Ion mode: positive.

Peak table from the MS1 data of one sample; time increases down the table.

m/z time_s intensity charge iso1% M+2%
171.995 580 1.2e1 - - -
117.936 580 9.1e0 - - -
156.987 580 7.8e0 - - -
159.968 581 1.1e1 - - -
186.960 581 4.8e1 1 11 -
142.997 581 7.7e0 - - -
143.963 582 2.1e1 - - -
241.885 582 2.1e1 - - -
112.972 582 1.2e1 - - -
101.068 582 8.1e0 - - -
112.965 583 1.3e1 - - -
172.000 583 1.1e1 - - -
145.933 583 1.6e1 - - -
241.889 584 2.3e1 - - -
102.095 585 1.3e1 - - -
112.515 585 1.1e1 - - -
186.965 587 4.5e1 - - -
171.990 587 1.1e1 - - -
182.991 587 1.8e1 - - -
158.005 587 1.5e1 - - -
112.520 588 1.1e1 - - -
258.893 588 1.1e1 - - -
303.879 590 1.1e1 - - -
115.965 590 2.3e1 - - -
111.519 590 2.1e1 - - -
145.937 590 1.9e1 - - -
112.517 590 1.3e1 - - -
182.979 591 2.3e1 - - -
171.994 591 8.1e0 - - -
140.993 591 1.2e1 - - -
112.520 592 1.4e1 - - -
111.982 593 2.2e1 - - -
184.987 593 1.8e1 - - -
241.887 594 2.4e1 - - -
153.982 594 1.1e1 - - -
171.997 595 1.7e1 - - -
100.008 595 9.1e0 - - -
102.015 595 8.1e0 - - -
186.960 596 4.3e1 - - -
102.093 596 1.2e1 - - -
113.018 596 1.0e1 - - -
117.962 596 9.1e0 - - -
169.977 597 1.6e1 - - -
111.522 599 2.0e1 - - -
415.201 599 8.7e0 - - -
186.957 600 4.8e1 - - -
183.078 601 2.3e1 - - -
112.956 601 1.7e1 - - -
169.982 601 1.8e1 - - -
143.959 602 1.7e1 - - -
241.885 603 2.1e1 - - -
111.984 604 2.6e1 - - -
112.966 605 1.4e1 - - -
114.970 605 9.8e0 - - -
184.986 606 2.3e1 - - -
140.997 606 1.6e1 - - -
153.986 606 1.0e1 - - -
112.522 606 9.1e0 - - -
115.967 607 2.1e1 - - -
100.016 607 1.1e1 - - -
659.370 607 3.7e1 - - -
127.970 607 8.1e0 - - -
159.967 608 1.8e1 - - -
569.249 608 1.0e1 - - -
117.966 608 8.1e0 - - -
699.359 608 2.8e1 - - -
186.961 609 5.1e1 - - -
100.509 609 3.5e1 - - -
367.150 609 2.3e1 - - -
730.285 610 2.9e1 - - -
113.018 611 1.6e1 - - -
169.978 611 1.3e1 - - -
498.325 612 1.3e1 - - -
130.009 612 8.1e0 - - -
112.961 612 1.9e1 - - -
700.363 612 1.0e1 - - -
415.219 613 1.6e1 - - -
102.088 613 8.1e0 - - -
186.965 613 3.5e1 - - -
366.156 614 1.6e1 - - -
158.005 614 1.3e1 - - -
117.964 614 1.2e1 - - -
346.296 614 2.6e1 - - -
381.258 614 1.8e1 - - -
111.519 615 2.4e1 - - -
112.518 615 1.4e1 - - -
102.093 615 1.2e1 - - -
101.077 615 8.5e0 - - -
730.279 616 2.8e1 - - -
135.116 616 1.0e1 - - -
117.935 616 9.1e0 - - -
100.511 617 3.5e1 - - -
367.150 617 2.0e1 - - -
154.993 617 1.9e1 - - -
140.995 617 1.5e1 - - -
165.988 618 9.1e0 - - -
128.954 619 4.7e1 - - -
346.304 619 2.9e1 - - -
186.961 619 4.3e1 - - -
337.240 619 2.4e1 - - -
368.154 620 1.2e1 - - -
477.279 621 1.2e1 - - -
101.508 621 8.4e0 - - -
498.319 622 1.1e1 - - -
184.988 622 2.0e1 - - -
115.968 623 2.9e1 - - -
497.309 623 3.9e1 - - -
158.002 623 1.4e1 - - -
355.271 623 8.1e0 - - -
360.310 624 2.4e1 - - -
111.984 624 1.8e1 - - -
100.013 624 1.2e1 - - -
102.092 624 1.0e1 - - -
497.316 625 5.0e1 - - -
117.960 625 1.0e1 - - -
261.224 625 3.3e1 - - -
139.989 625 3.0e1 - - -
368.150 625 2.1e1 - - -
404.343 626 2.8e1 - - -
130.014 626 9.1e0 - - -
404.336 626 1.8e1 - - -
498.315 626 1.7e1 - - -
701.341 627 1.2e1 - - -
111.522 627 2.2e1 - - -
243.227 627 8.3e0 - - -
113.967 628 5.1e1 - - -
705.357 628 9.1e0 - - -
699.359 628 5.5e1 1 60 -
101.511 628 9.1e0 - - -
659.369 629 5.0e1 1 35 -
367.149 629 4.8e1 - - -
677.381 629 2.5e1 - - -
111.518 629 3.3e1 - - -
695.416 629 3.2e1 - - -
335.263 630 4.7e1 - - -
114.976 631 9.1e0 - - -
159.965 631 1.3e1 - - -
478.281 632 8.1e0 - - -
412.220 633 1.0e1 - - -
102.095 634 1.1e1 - - -
184.985 635 2.3e1 - - -
694.401 635 3.1e1 - - -
113.017 635 1.8e1 - - -
139.989 636 3.9e1 - - -
130.970 636 3.4e1 - - -
492.280 636 2.7e1 - - -
182.987 636 2.1e1 - - -
366.148 636 8.1e0 - - -
186.964 637 4.2e1 - - -
241.889 638 2.2e1 - - -
730.288 638 4.4e1 - - -
111.519 638 2.9e1 - - -
158.001 638 1.1e1 - - -
694.412 639 4.1e1 - - -
186.958 639 3.6e1 - - -
115.964 639 2.7e1 - - -
159.963 639 1.0e1 - - -
171.991 639 8.0e0 - - -
130.968 639 3.0e1 - - -
169.979 639 1.1e1 - - -
521.276 640 1.5e1 - - -
306.900 640 9.1e0 - - -
111.522 640 3.1e1 - - -
140.997 640 2.4e1 - - -
100.013 640 1.2e1 - - -
143.962 641 2.7e1 - - -
261.225 641 1.6e1 - - -
730.304 641 4.8e1 - - -
139.993 641 2.9e1 - - -
112.966 641 1.2e1 - - -
201.006 642 9.8e0 - - -
130.013 642 8.1e0 - - -
520.282 643 2.7e1 - - -
112.960 643 2.0e1 - - -
696.415 643 8.1e0 - - -
165.986 643 1.7e1 - - -
731.288 644 1.9e1 - - -
112.516 644 1.5e1 - - -
497.322 644 1.5e1 - - -
258.892 644 8.1e0 - - -
102.093 646 1.4e1 - - -
114.978 646 9.1e0 - - -
335.258 646 2.8e1 - - -
595.295 648 1.2e1 - - -
112.520 649 1.7e1 - - -
159.970 649 1.8e1 - - -
101.068 649 1.1e1 - - -
154.996 650 2.0e1 - - -
241.889 650 1.6e1 - - -
100.014 650 1.2e1 - - -
186.966 650 3.6e1 - - -
139.986 651 3.3e1 - - -
169.978 652 1.2e1 - - -
617.233 652 9.2e0 - - -
128.954 653 4.4e1 - - -
111.522 653 2.9e1 - - -
258.893 653 1.0e1 - - -
110.019 654 4.3e1 - - -
101.069 654 8.1e0 - - -
128.950 655 3.0e1 - - -
